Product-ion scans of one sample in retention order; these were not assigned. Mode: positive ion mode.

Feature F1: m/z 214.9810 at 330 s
ions = [
    (70.0658, 14),
    (72.0812, 3),
    (81.0704, 2),
    (86.0969, 7),
    (98.0608, 3),
    (116.9591, 2),
    (118.8806, 19),
    (139.9544, 9),
    (154.9778, 65),
    (157.9651, 11),
    (172.9884, 100),
    (196.0045, 4),
    (198.1121, 4),
    (214.9809, 9)
]

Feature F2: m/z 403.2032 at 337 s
ions = [
    (127.0729, 60),
    (139.0727, 100),
    (151.0727, 11),
    (265.1380, 2),
    (277.1379, 9)
]

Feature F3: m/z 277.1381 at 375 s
ions = [
    (84.0451, 4),
    (97.0513, 3),
    (120.0810, 11),
    (120.8784, 9),
    (127.0728, 33),
    (139.0727, 100),
    (151.0727, 18),
    (166.0863, 4),
    (216.9028, 5),
    (231.1132, 3),
    (234.9134, 9),
    (277.1392, 8)
]

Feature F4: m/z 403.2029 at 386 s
ions = [
    (86.0970, 3),
    (127.0728, 62),
    (139.0727, 100),
    (151.0726, 12),
    (265.1379, 2),
    (277.1381, 8)
]

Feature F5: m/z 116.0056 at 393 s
ions = [
    (70.0659, 84),
    (74.9316, 22),
    (74.9382, 14),
    (75.0268, 21),
    (76.9990, 7),
    (79.0219, 3),
    (81.0010, 3),
    (86.0042, 37),
    (88.0480, 3),
    (88.0764, 3),
    (92.9486, 19),
    (93.0372, 100),
    (95.0094, 20),
    (108.9953, 2),
    (110.9590, 7),
    (111.0478, 3),
    (116.0056, 8)
]

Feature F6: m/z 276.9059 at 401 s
ions = [
    (97.0511, 2),
    (120.8787, 20),
    (127.0729, 35),
    (139.0727, 100),
    (151.0727, 18),
    (216.9029, 13),
    (216.9386, 3),
    (234.9133, 22)
]

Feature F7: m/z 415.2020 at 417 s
ions = [
    (70.0658, 8),
    (86.0971, 4),
    (119.0862, 2),
    (127.0728, 35),
    (139.0726, 100),
    (151.0727, 29),
    (187.1080, 10),
    (277.1376, 33),
    (289.1377, 24),
    (415.2034, 14)
]

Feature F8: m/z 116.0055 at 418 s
ions = [
    (70.0658, 95),
    (74.9316, 17),
    (74.9381, 21),
    (75.0267, 19),
    (76.9989, 10),
    (79.0220, 5),
    (81.0007, 2),
    (86.0041, 62),
    (88.0479, 2),
    (88.0762, 3),
    (92.9486, 23),
    (93.0371, 100),
    (95.0093, 28),
    (107.0004, 3),
    (110.9589, 11),
    (111.0476, 3),
    (116.0056, 13)
]

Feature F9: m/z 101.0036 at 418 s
ions = [
    (73.0292, 41),
    (73.0655, 17),
    (78.0152, 10),
    (79.0217, 5),
    (82.0117, 100),
    (83.0497, 45),
    (84.0534, 8),
    (86.0041, 14),
    (87.0020, 12),
    (89.0026, 24),
    (90.0014, 6),
    (90.0238, 14),
    (91.0169, 28),
    (95.0096, 5),
    (98.0078, 18),
    (101.0040, 17)
]

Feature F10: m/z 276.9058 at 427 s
ions = [
    (97.0513, 3),
    (127.0728, 35),
    (139.0727, 100),
    (151.0727, 17)
]

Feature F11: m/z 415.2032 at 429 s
ions = [
    (127.0728, 30),
    (139.0727, 100),
    (151.0727, 27),
    (277.1379, 30),
    (289.1379, 15),
    (415.2034, 6)
]

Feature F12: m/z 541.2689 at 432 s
ions = [
    (127.0729, 32),
    (136.0620, 5),
    (139.0727, 100),
    (151.0728, 14),
    (265.1380, 4),
    (277.1381, 22),
    (289.1378, 8)
]

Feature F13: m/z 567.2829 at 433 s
ions = [
    (84.0814, 19),
    (85.0655, 2),
    (126.0556, 3),
    (128.1069, 4),
    (166.1589, 3),
    (169.0969, 5),
    (184.1697, 100),
    (202.1077, 2),
    (227.1393, 4),
    (245.1492, 3),
    (285.1804, 6),
    (385.2682, 5),
    (485.3585, 89),
    (487.3619, 4)
]

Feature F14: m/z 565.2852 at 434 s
ions = [
    (84.0814, 14),
    (85.0653, 3),
    (126.0554, 2),
    (128.1069, 4),
    (139.0725, 4),
    (140.0699, 2),
    (169.0978, 4),
    (184.1697, 100),
    (202.1075, 2),
    (227.1388, 2),
    (245.1505, 4),
    (285.1799, 7),
    (385.2698, 5),
    (485.3585, 98)
]

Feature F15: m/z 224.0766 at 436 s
ions = [
    (70.0659, 3),
    (71.9302, 3),
    (72.9378, 3),
    (84.0812, 3),
    (85.0515, 5),
    (86.0968, 2),
    (88.0400, 3),
    (90.9482, 5),
    (97.0515, 8),
    (108.9585, 4),
    (110.0463, 3),
    (115.0278, 2),
    (120.0449, 3),
    (124.9356, 2),
    (125.9608, 3),
    (127.0729, 60),
    (134.9561, 2),
    (139.0727, 100),
    (140.0763, 8),
    (143.0338, 3),
    (150.9513, 4),
    (151.0730, 19),
    (152.0565, 2),
    (157.0137, 4),
    (160.1126, 2),
    (163.0733, 3),
    (164.0711, 3),
    (165.0547, 5),
    (178.0726, 7),
    (178.0861, 5),
    (178.1223, 3),
    (184.0961, 2),
    (186.9916, 3),
    (201.0077, 7),
    (206.0819, 3)
]

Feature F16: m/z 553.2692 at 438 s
ions = [
    (127.0728, 26),
    (139.0727, 100),
    (151.0727, 36),
    (277.1380, 30),
    (289.1379, 28),
    (301.1379, 4),
    (415.2035, 9),
    (427.2034, 5),
    (553.2614, 3)
]

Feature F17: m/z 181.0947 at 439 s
ions = [
    (70.0658, 4),
    (79.0548, 3),
    (84.9603, 55),
    (85.0514, 20),
    (91.0547, 3),
    (93.0702, 2),
    (97.0515, 7),
    (102.9707, 19),
    (107.0857, 3),
    (110.0466, 3),
    (116.9724, 4),
    (120.9810, 22),
    (122.9414, 2),
    (125.0602, 2),
    (127.0728, 98),
    (135.0804, 3),
    (135.1004, 2),
    (138.9915, 5),
    (139.0727, 100),
    (140.0763, 3),
    (151.0726, 12),
    (152.0683, 3),
    (152.9519, 3),
    (152.9895, 2),
    (153.0894, 3),
    (162.9735, 3),
    (163.0745, 2),
    (163.0869, 3),
    (163.1228, 3),
    (170.9621, 2),
    (181.0983, 3)
]

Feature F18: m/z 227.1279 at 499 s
ions = [
    (70.0659, 100),
    (72.0815, 4),
    (81.0705, 3),
    (84.0450, 3),
    (86.0970, 14),
    (109.0651, 3),
    (116.0710, 3),
    (141.1019, 2),
    (142.1227, 3),
    (181.0764, 2),
    (181.0975, 6),
    (183.0920, 4),
    (183.1134, 2),
    (183.1496, 2),
    (201.1234, 4),
    (214.0559, 15)
]

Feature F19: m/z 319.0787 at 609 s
ions = [
    (79.0548, 9),
    (81.0704, 14),
    (86.0970, 11),
    (91.0547, 12),
    (93.0704, 14),
    (95.0495, 8),
    (95.0859, 12),
    (97.0652, 7),
    (100.0219, 10),
    (105.0702, 18),
    (107.0859, 11),
    (109.0651, 7),
    (109.1016, 7),
    (117.0702, 6),
    (119.0857, 10),
    (121.0649, 6),
    (121.1013, 12),
    (123.0804, 7),
    (129.0700, 7),
    (131.0856, 11),
    (133.1012, 8),
    (145.1009, 10),
    (146.0596, 8),
    (149.0964, 7),
    (157.1012, 6),
    (159.0916, 10),
    (159.1167, 7),
    (165.0547, 7),
    (181.0494, 10),
    (188.0708, 14),
    (257.2664, 10),
    (259.1092, 7),
    (273.1852, 7),
    (301.1795, 7),
    (301.2158, 12),
    (319.0783, 100)
]

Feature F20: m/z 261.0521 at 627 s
ions = [
    (79.0548, 13),
    (81.0706, 17),
    (86.0972, 10),
    (91.0548, 16),
    (93.0704, 17),
    (95.0496, 8),
    (95.0860, 16),
    (105.0702, 22),
    (107.0496, 9),
    (107.0859, 15),
    (109.1015, 10),
    (117.0702, 10),
    (119.0493, 8),
    (119.0859, 16),
    (120.0812, 11),
    (121.1014, 16),
    (123.0805, 7),
    (131.0859, 17),
    (133.1014, 12),
    (135.0803, 7),
    (135.1169, 7),
    (145.1009, 15),
    (147.0804, 9),
    (147.1168, 13),
    (159.0804, 9),
    (159.1166, 13),
    (161.1324, 7),
    (163.0756, 11),
    (173.1322, 13),
    (187.1478, 8),
    (201.1275, 17),
    (201.1648, 9),
    (220.0683, 18),
    (243.1376, 10),
    (243.2111, 9),
    (261.0516, 100)
]

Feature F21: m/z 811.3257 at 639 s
ions = [
    (105.0702, 3),
    (409.1621, 100),
    (410.1655, 100),
    (411.1660, 2),
    (425.1373, 28),
    (426.1424, 33)
]

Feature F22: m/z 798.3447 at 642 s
ions = [
    (409.1621, 54),
    (410.1654, 100),
    (411.1680, 98),
    (412.1707, 49)
]

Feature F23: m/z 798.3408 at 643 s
ions = [
    (105.0703, 2),
    (409.1620, 53),
    (410.1653, 100),
    (411.1681, 94),
    (412.1705, 51)
]

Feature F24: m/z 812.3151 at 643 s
ions = [
    (81.0705, 5),
    (86.0971, 5),
    (93.0705, 4),
    (95.0859, 5),
    (105.0704, 19),
    (131.0852, 5),
    (331.7094, 4),
    (334.3141, 5),
    (352.3203, 11),
    (409.1078, 6),
    (409.1621, 100),
    (410.1649, 86),
    (411.1664, 8),
    (425.1345, 76),
    (426.1374, 71),
    (426.2673, 5),
    (507.1394, 4),
    (749.2628, 5),
    (753.1593, 4),
    (799.7624, 5)
]

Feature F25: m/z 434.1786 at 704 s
ions = [
    (81.0704, 3),
    (95.0861, 3),
    (98.9847, 8),
    (105.0702, 4),
    (107.0859, 2),
    (137.0710, 6),
    (139.0364, 2),
    (182.1291, 2),
    (192.0269, 16),
    (268.0944, 44),
    (286.1049, 100),
    (360.1697, 4),
    (366.1305, 3),
    (388.1625, 3),
    (389.1903, 4),
    (392.1664, 3),
    (393.1712, 15),
    (402.1520, 3),
    (416.1612, 5)
]

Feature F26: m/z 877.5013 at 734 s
ions = [
    (81.0709, 1),
    (89.0174, 1),
    (93.0702, 1),
    (95.0860, 1),
    (105.0706, 1),
    (151.0729, 6),
    (152.0772, 2),
    (184.0733, 1),
    (196.0583, 6),
    (197.0621, 3),
    (198.0626, 2),
    (205.1197, 1),
    (223.1306, 5),
    (224.1340, 1),
    (378.1890, 6),
    (379.1920, 10),
    (380.1949, 8),
    (381.1981, 3),
    (396.1994, 6),
    (397.2016, 11),
    (398.2047, 10),
    (399.2084, 3),
    (412.2473, 1),
    (426.2721, 1),
    (470.2617, 1),
    (471.6765, 1),
    (501.2856, 8),
    (502.2857, 21),
    (503.2892, 24),
    (504.2911, 15),
    (877.5008, 100)
]

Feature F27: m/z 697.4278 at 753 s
ions = [
    (81.0711, 4),
    (91.0550, 4),
    (91.9257, 3),
    (95.0501, 3),
    (95.0863, 6),
    (105.0706, 3),
    (107.0864, 3),
    (109.1023, 4),
    (119.0867, 7),
    (121.0173, 2),
    (160.0439, 3),
    (177.0900, 3),
    (206.1250, 2),
    (251.0223, 3),
    (273.1486, 5),
    (274.1516, 3),
    (416.2127, 3),
    (445.2458, 3),
    (515.3009, 21),
    (516.3019, 67),
    (517.3053, 100),
    (573.6630, 2),
    (628.3870, 4),
    (629.3893, 12),
    (658.4074, 3),
    (663.4753, 4),
    (681.4020, 3)
]

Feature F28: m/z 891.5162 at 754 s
ions = [
    (84.0911, 1),
    (95.0499, 1),
    (107.0862, 1),
    (121.0646, 1),
    (128.0967, 1),
    (151.0731, 5),
    (152.0766, 2),
    (153.0792, 1),
    (183.8013, 1),
    (196.0578, 6),
    (197.0622, 3),
    (206.1228, 1),
    (214.0700, 1),
    (223.1298, 4),
    (224.1352, 3),
    (251.1265, 1),
    (265.7864, 1),
    (274.1856, 1),
    (318.9802, 1),
    (378.1899, 5),
    (379.1905, 6),
    (380.1960, 6),
    (381.1960, 1),
    (396.1988, 9),
    (397.2023, 12),
    (398.2050, 11),
    (399.2067, 5),
    (458.1409, 1),
    (515.2989, 8),
    (516.3013, 16),
    (517.2354, 2),
    (517.3062, 22),
    (518.3076, 17),
    (717.4441, 1),
    (891.5162, 100)
]

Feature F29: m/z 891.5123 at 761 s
ions = [
    (86.0972, 2),
    (107.0220, 2),
    (109.1017, 3),
    (144.0941, 2),
    (151.0739, 4),
    (196.0587, 5),
    (223.1327, 3),
    (378.1923, 6),
    (379.1927, 8),
    (380.1970, 6),
    (396.1989, 4),
    (397.2039, 7),
    (398.2068, 9),
    (399.2068, 3),
    (464.2290, 2),
    (474.1590, 3),
    (515.3017, 7),
    (516.3004, 18),
    (517.3017, 20),
    (518.3058, 16),
    (555.6192, 3),
    (648.4459, 3),
    (681.5880, 4),
    (780.8652, 3),
    (884.7999, 3),
    (891.5159, 100)
]

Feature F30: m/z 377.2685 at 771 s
ions = [
    (79.0548, 17),
    (81.0704, 29),
    (91.0547, 24),
    (93.0704, 24),
    (95.0860, 26),
    (105.0702, 22),
    (107.0859, 17),
    (109.1016, 14),
    (117.0701, 17),
    (119.0858, 24),
    (121.1014, 17),
    (129.0698, 8),
    (131.0856, 24),
    (133.1012, 25),
    (135.1169, 16),
    (143.0856, 9),
    (145.1012, 23),
    (147.1169, 16),
    (149.1324, 8),
    (157.1013, 11),
    (159.1168, 21),
    (161.1325, 16),
    (169.1012, 8),
    (171.1167, 12),
    (173.1325, 20),
    (175.1481, 14),
    (183.1168, 12),
    (185.1324, 11),
    (187.1481, 18),
    (197.1325, 10),
    (199.1481, 9),
    (201.1638, 22),
    (243.2106, 9),
    (267.2107, 36),
    (285.2211, 55),
    (377.2663, 100)
]

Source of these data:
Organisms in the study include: Fungi, Bacteria, Eukaryota
Preparation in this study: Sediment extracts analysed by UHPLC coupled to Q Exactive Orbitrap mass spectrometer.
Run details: material: ocean sediment; method: UHPLC Q Exactive Orbitrap
Dataset: Ocean Sediments
MassIVE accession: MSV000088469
